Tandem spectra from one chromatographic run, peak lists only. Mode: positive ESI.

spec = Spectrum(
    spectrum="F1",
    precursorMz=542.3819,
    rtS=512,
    masses=[81.031,101.097,115.112,116.114,117.091,133.086,173.154,175.130,193.144,214.153,228.119,231.196,232.198,233.173,288.272,289.232,291.212,292.216,298.344,330.232,347.284,359.278,369.258,371.242,429.286,430.281,485.343,487.322],
    heights=[0.30,0.39,0.85,0.20,0.28,0.11,1.00,0.46,0.11,0.36,0.19,0.26,0.14,0.24,0.12,0.13,0.23,0.10,0.20,0.10,0.34,0.10,0.12,0.16,0.19,0.10,0.20,0.15]
)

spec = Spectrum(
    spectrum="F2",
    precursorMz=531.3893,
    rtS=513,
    masses=[80.946,101.095,115.071,115.111,116.115,117.091,118.096,140.908,157.125,173.152,175.130,231.194,233.170,263.942,291.206,316.764,317.043,324.188,350.264,373.213,407.295,407.315,425.304,440.160,487.055,498.805,523.365,527.343],
    heights=[0.05,0.07,0.12,0.62,0.05,1.00,0.06,0.06,0.07,0.45,0.43,0.17,0.30,0.09,0.05,0.06,0.06,0.04,0.05,0.09,0.05,0.04,0.07,0.05,0.05,0.06,0.06,0.05]
)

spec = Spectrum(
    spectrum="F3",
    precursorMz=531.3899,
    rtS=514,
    masses=[99.080,99.114,101.095,115.076,115.109,117.090,173.152,175.133,215.161,216.982,231.154,231.194,233.172,234.180,254.809,254.945,283.187,291.217,297.883,346.108,361.081,381.252,451.793,464.695,466.351,488.368,493.891,497.333],
    heights=[0.16,0.11,0.11,0.20,0.67,1.00,0.88,0.53,0.09,0.09,0.08,0.33,0.38,0.08,0.11,0.09,0.10,0.30,0.10,0.11,0.12,0.08,0.11,0.08,0.11,0.12,0.09,0.12]
)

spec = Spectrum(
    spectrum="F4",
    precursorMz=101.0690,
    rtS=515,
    masses=[82.942,101.070],
    heights=[0.25,1.00]
)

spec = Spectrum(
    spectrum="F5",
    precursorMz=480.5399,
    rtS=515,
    masses=[98.974,191.011,215.180,242.837,244.261,287.810,298.342,299.342,336.842,341.178,350.042,392.282,401.994,442.289,463.059,465.317,477.385,478.307],
    heights=[0.40,0.78,1.00,0.85,0.43,0.34,0.45,0.71,0.26,0.66,0.98,0.60,0.34,0.51,0.54,0.51,0.47,0.83]
)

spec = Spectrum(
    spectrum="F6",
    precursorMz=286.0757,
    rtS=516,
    masses=[80.949,226.752,228.122,228.895,229.167,271.128,284.302,284.325],
    heights=[0.23,0.08,1.00,0.03,0.05,0.11,0.12,0.12]
)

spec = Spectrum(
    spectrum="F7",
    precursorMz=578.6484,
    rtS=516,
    masses=[101.070,211.096,228.117,235.202,240.960,284.059,297.958,298.344,299.057,391.205,402.148,409.256,429.074,441.744,483.949,503.789,518.990,525.229,571.776,572.733,575.553,576.420,576.632,578.655],
    heights=[0.06,0.05,0.09,0.05,0.01,0.03,0.03,0.06,0.04,0.05,0.03,0.02,0.04,0.03,0.01,0.04,0.04,0.02,0.02,0.02,0.02,0.02,0.05,1.00]
)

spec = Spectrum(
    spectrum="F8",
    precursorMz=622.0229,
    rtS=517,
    masses=[101.057,157.121,167.999,199.173,206.135,228.126,254.933,257.225,270.035,287.949,290.926,319.245,331.955,332.936,339.103,378.976,385.303,413.988,451.336,462.261,467.295,477.965,558.037,564.387,571.416,604.586,619.397,622.030],
    heights=[0.08,0.11,0.04,0.04,0.09,0.07,0.04,0.05,0.04,0.04,0.11,0.07,0.07,0.04,0.05,0.05,0.04,0.05,0.06,0.05,0.05,0.05,0.05,0.05,0.04,0.06,0.05,1.00]
)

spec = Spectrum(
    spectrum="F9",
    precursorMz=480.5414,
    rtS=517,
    masses=[98.988,175.131,187.067,190.898,198.864,199.991,228.123,232.951,247.052,248.914,269.013,270.312,281.105,330.108,342.017,353.279,416.749,422.122,436.299,437.327,447.999,463.194],
    heights=[0.22,0.29,0.14,0.24,0.36,0.28,1.00,0.23,0.29,0.31,0.28,0.58,0.48,0.07,0.22,0.24,0.24,0.20,0.25,0.26,0.22,0.17]
)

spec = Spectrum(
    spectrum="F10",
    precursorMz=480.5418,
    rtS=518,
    masses=[198.863,224.064,228.119,228.270,267.924,270.314,296.326,396.964,413.990,417.216,434.058,436.113,441.811,478.902,480.549],
    heights=[0.04,0.03,0.03,0.03,0.04,0.03,0.03,0.04,0.03,0.07,0.04,0.02,0.04,0.03,1.00]
)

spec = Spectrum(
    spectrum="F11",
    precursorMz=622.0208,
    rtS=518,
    masses=[89.056,157.120,167.937,227.919,264.264,295.025,314.009,314.957,317.209,329.958,349.269,353.955,380.971,381.957,406.241,416.958,454.016,477.990,478.992,487.328,489.322,492.049,523.160,540.016,547.344,575.410,604.593,619.915],
    heights=[0.39,0.54,0.36,0.45,0.40,0.35,0.48,0.37,0.35,0.41,0.52,0.34,0.48,0.37,0.39,0.42,0.58,0.39,0.37,0.32,0.51,0.40,0.43,1.00,0.35,0.38,0.32,0.53]
)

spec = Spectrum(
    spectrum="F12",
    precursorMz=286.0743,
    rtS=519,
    masses=[175.137,204.867,226.123,228.121,229.123,231.074,243.885,244.019],
    heights=[0.13,0.14,0.13,1.00,0.21,0.03,0.21,0.04]
)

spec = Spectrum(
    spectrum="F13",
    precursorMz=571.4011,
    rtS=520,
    masses=[81.032,101.096,115.111,117.089,144.078,173.153,174.155,191.169,214.154,228.119,231.196,233.171,233.216,243.176,244.847,255.157,273.175,289.232,298.729,301.211,307.248,311.210,312.306,347.281,368.019,371.235,429.291,524.393],
    heights=[0.21,0.45,0.40,0.49,0.13,1.00,0.26,0.14,0.65,0.21,0.21,0.26,0.14,0.29,0.14,0.27,0.14,0.20,0.13,0.27,0.17,0.20,0.13,0.15,0.17,0.15,0.42,0.13]
)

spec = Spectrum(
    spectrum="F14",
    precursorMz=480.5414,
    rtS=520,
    masses=[125.987,219.885,225.040,226.253,228.122,228.267,230.159,264.121,269.151,272.110,275.049,296.324,310.340,314.906,340.190,363.080,461.341,464.416,465.373,480.548],
    heights=[0.06,0.08,0.09,0.03,0.11,0.09,0.11,0.06,0.07,0.04,0.07,0.07,0.08,0.03,0.05,0.07,0.07,0.05,0.04,1.00]
)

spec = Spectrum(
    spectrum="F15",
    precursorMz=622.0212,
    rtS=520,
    masses=[147.000,158.966,206.138,221.933,228.119,249.088,271.264,288.966,309.965,311.982,318.179,353.950,373.967,387.231,392.041,427.322,432.746,475.683,477.978,540.005,541.018,558.018,578.942,581.913,606.632,619.505,620.426,622.029],
    heights=[0.07,0.09,0.08,0.06,0.30,0.07,0.06,0.06,0.06,0.07,0.05,0.06,0.07,0.07,0.08,0.09,0.06,0.05,0.12,0.15,0.07,0.07,0.07,0.05,0.05,0.05,0.07,1.00]
)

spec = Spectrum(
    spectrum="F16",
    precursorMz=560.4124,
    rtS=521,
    masses=[85.064,101.096,101.124,115.073,115.113,117.091,118.094,173.114,173.152,175.130,175.193,176.137,183.208,189.142,229.120,231.167,231.190,233.171,235.189,289.232,291.209,349.257,396.050,404.765,407.298,425.283,425.330,483.351],
    heights=[0.09,0.22,0.10,0.08,0.32,0.80,0.19,0.09,1.00,0.58,0.11,0.18,0.07,0.09,0.10,0.10,0.08,0.49,0.07,0.06,0.09,0.18,0.08,0.07,0.08,0.10,0.07,0.09]
)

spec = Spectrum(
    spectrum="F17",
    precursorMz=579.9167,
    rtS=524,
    masses=[85.101,100.082,115.110,117.090,140.063,173.153,174.157,175.163,182.899,214.151,228.123,231.193,272.197,287.255,289.242,310.222,313.193,330.233,331.244,347.277,359.250,445.304,522.602,572.452,579.925],
    heights=[0.17,0.11,0.82,0.11,0.11,1.00,0.21,0.11,0.13,0.18,0.20,0.27,0.15,0.17,0.23,0.11,0.19,0.11,0.10,0.16,0.11,0.18,0.17,0.17,0.29]
)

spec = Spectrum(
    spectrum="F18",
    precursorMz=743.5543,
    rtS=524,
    masses=[103.076,115.074,117.090,121.069,149.097,161.114,171.101,177.127,193.121,214.094,228.120,261.218,289.193,319.261,320.263,362.306,367.243,377.305,494.390,535.961,546.615,552.345,608.094,621.425,632.380,698.789,723.448,740.854],
    heights=[0.16,0.20,0.24,0.12,0.19,0.12,0.13,0.19,0.17,0.12,0.39,0.88,0.12,1.00,0.30,0.13,0.13,0.19,0.16,0.12,0.13,0.11,0.12,0.14,0.15,0.11,0.15,0.14]
)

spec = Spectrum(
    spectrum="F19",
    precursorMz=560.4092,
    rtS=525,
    masses=[82.947,97.096,101.093,115.073,115.111,116.113,117.090,173.153,174.156,175.130,203.170,228.121,231.196,233.172,233.205,234.167,273.223,291.219,349.261,367.263,368.931,407.302,407.361,465.338,523.379,540.333,541.393,560.401],
    heights=[0.08,0.10,0.12,0.10,0.70,0.08,1.00,0.73,0.25,0.94,0.11,0.12,0.09,0.32,0.12,0.09,0.12,0.28,0.25,0.12,0.09,0.18,0.10,0.09,0.09,0.12,0.10,0.16]
)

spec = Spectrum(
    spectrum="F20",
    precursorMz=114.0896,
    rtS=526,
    masses=[113.070,114.063,114.090,114.123],
    heights=[0.27,0.20,1.00,0.35]
)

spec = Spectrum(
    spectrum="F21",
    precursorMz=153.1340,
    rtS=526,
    masses=[116.975,153.138],
    heights=[0.09,1.00]
)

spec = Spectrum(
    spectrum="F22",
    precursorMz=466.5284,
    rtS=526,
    masses=[80.946,117.952,185.114,215.244,230.213,263.195,265.176,295.846,297.083,341.781,371.301,380.138,411.826,447.912,448.998,449.439,463.301,466.527],
    heights=[0.08,0.02,0.07,0.09,0.08,0.08,0.06,0.07,0.11,0.04,0.09,0.04,0.08,0.05,0.07,0.07,0.06,1.00]
)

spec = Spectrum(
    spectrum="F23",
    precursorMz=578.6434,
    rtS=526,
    masses=[115.096,173.149,174.152,214.160,228.118,229.121,246.093,256.816,271.709,324.357,326.374,370.739,371.234,408.293,430.282,444.306,445.274,522.615,533.522,552.527,562.889,575.403,575.508,576.376,576.416,576.644,577.133],
    heights=[0.42,1.00,0.47,0.46,0.75,0.35,0.59,0.29,0.64,0.24,0.56,0.38,0.37,0.43,0.30,0.35,0.27,0.26,0.27,0.29,0.26,0.26,0.27,0.66,0.35,0.55,0.26]
)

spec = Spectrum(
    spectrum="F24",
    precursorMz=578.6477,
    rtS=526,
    masses=[81.045,87.082,91.075,103.081,115.107,147.055,169.107,174.157,175.133,224.987,228.116,258.148,289.244,296.299,353.240,371.242,379.824,399.752,452.736,485.339,525.922,536.389,571.415,575.630,576.039,576.366,576.627,576.869],
    heights=[0.67,0.60,0.89,0.87,0.56,0.48,0.61,1.00,0.89,0.65,0.57,0.72,0.45,0.70,0.42,0.60,0.65,0.45,0.78,0.41,0.42,0.55,0.54,0.90,0.46,0.94,0.56,0.63]
)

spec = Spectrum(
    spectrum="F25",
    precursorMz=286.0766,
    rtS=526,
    masses=[190.092,202.119,228.118,229.126,240.880,243.882,249.073,261.896,270.244,284.271,284.303,286.080],
    heights=[0.26,0.11,1.00,0.14,0.11,0.16,0.16,0.11,0.15,0.04,0.19,0.11]
)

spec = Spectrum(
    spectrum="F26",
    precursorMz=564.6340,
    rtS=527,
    masses=[111.115,175.150,228.118,228.192,281.294,282.281,283.288,284.282,298.339,299.348,310.311,311.268,312.251,327.335,371.238,374.928,395.193,481.089,486.289,503.084,539.794,545.470,550.439,561.533,562.119,562.427,562.622,564.639],
    heights=[0.09,0.08,0.12,0.08,0.05,0.57,0.10,0.08,0.10,0.12,0.22,0.06,0.08,0.08,0.10,0.08,0.05,0.08,0.07,0.05,0.06,0.06,0.06,0.09,0.06,0.07,0.10,1.00]
)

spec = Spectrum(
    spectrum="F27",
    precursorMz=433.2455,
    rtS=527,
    masses=[180.975,193.082,194.997,195.223,228.118,228.153,231.001,263.231,386.047,395.198,405.084,428.983],
    heights=[0.26,0.15,0.30,0.29,1.00,0.19,0.11,0.27,0.31,0.18,0.15,0.27]
)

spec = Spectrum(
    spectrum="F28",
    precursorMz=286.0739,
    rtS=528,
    masses=[131.066,176.857,217.890,228.121,256.105,284.289,284.331],
    heights=[0.12,0.10,0.07,1.00,0.09,0.10,0.11]
)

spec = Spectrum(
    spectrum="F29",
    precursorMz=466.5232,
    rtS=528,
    masses=[182.867,183.025,210.182,223.112,228.117,237.055,243.245,260.973,287.044,299.971,331.118],
    heights=[0.27,0.23,0.30,0.37,1.00,0.37,0.30,0.28,0.24,0.26,0.08]
)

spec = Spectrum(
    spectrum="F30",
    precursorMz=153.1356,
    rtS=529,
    masses=[135.054,153.139],
    heights=[0.29,1.00]
)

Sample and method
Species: Homo sapiens
Acquired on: maXis
Preparation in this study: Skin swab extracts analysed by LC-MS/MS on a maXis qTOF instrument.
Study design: Skin swab extracts from human subjects, including lesions, were analysed by LC-MS/MS for untargeted metabolomics. Swabs were arranged on two plates, with blanks, pooled QCs, saline and lotion controls.
Material: skin swab extract
Dataset: skin swabs
